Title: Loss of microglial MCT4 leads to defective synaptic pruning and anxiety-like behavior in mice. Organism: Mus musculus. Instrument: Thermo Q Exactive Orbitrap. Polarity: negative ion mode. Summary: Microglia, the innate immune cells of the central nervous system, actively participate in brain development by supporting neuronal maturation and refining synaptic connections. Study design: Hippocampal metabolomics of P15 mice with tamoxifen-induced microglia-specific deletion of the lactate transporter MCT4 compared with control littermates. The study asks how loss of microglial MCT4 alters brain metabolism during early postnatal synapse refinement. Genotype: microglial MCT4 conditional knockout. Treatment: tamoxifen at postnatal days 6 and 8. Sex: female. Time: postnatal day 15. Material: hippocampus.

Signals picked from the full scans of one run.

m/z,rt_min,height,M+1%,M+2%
95.979,4.83,9.5e4,-,-
116.933,4.83,5.4e3,-,-
182.056,4.83,4.0e3,-,-
89.013,4.83,3.4e3,-,-
153.021,4.83,3.4e3,-,-
200.903,4.83,3.0e3,-,-
104.017,4.83,2.7e3,-,-
125.053,4.83,2.4e3,-,-
83.000,4.84,3.6e3,-,-
192.077,4.84,3.2e3,-,-
256.865,4.84,2.1e3,-,-
142.024,4.85,2.4e3,-,-
116.958,4.86,3.1e3,-,-
241.869,4.86,2.5e3,-,-
75.018,4.86,2.4e3,-,-
91.029,4.87,8.3e4,-,-
99.005,4.87,8.0e4,-,-
96.959,4.87,6.8e4,-,-
134.071,4.87,3.1e3,-,-
144.073,4.87,2.3e3,-,-
196.022,4.87,2.2e3,-,-
115.002,4.88,4.0e3,-,-
183.102,4.88,3.2e3,-,-
159.101,4.88,2.8e3,-,-
244.971,4.88,2.7e3,-,-
187.061,4.88,2.7e3,-,-
262.852,4.88,2.5e3,-,-
220.913,4.88,2.4e3,-,-
340.796,4.90,4.1e3,-,-
256.957,4.92,2.9e3,-,-
158.992,4.92,2.5e3,-,-
313.930,4.92,2.4e3,-,-
205.072,4.94,3.9e3,-,-
91.029,4.95,7.9e4,-,-
116.958,4.95,3.8e3,-,-
130.956,4.95,2.5e3,-,-
126.904,4.96,2.1e3,-,-
75.018,4.97,2.4e3,-,-
244.971,4.98,1.8e3,-,-
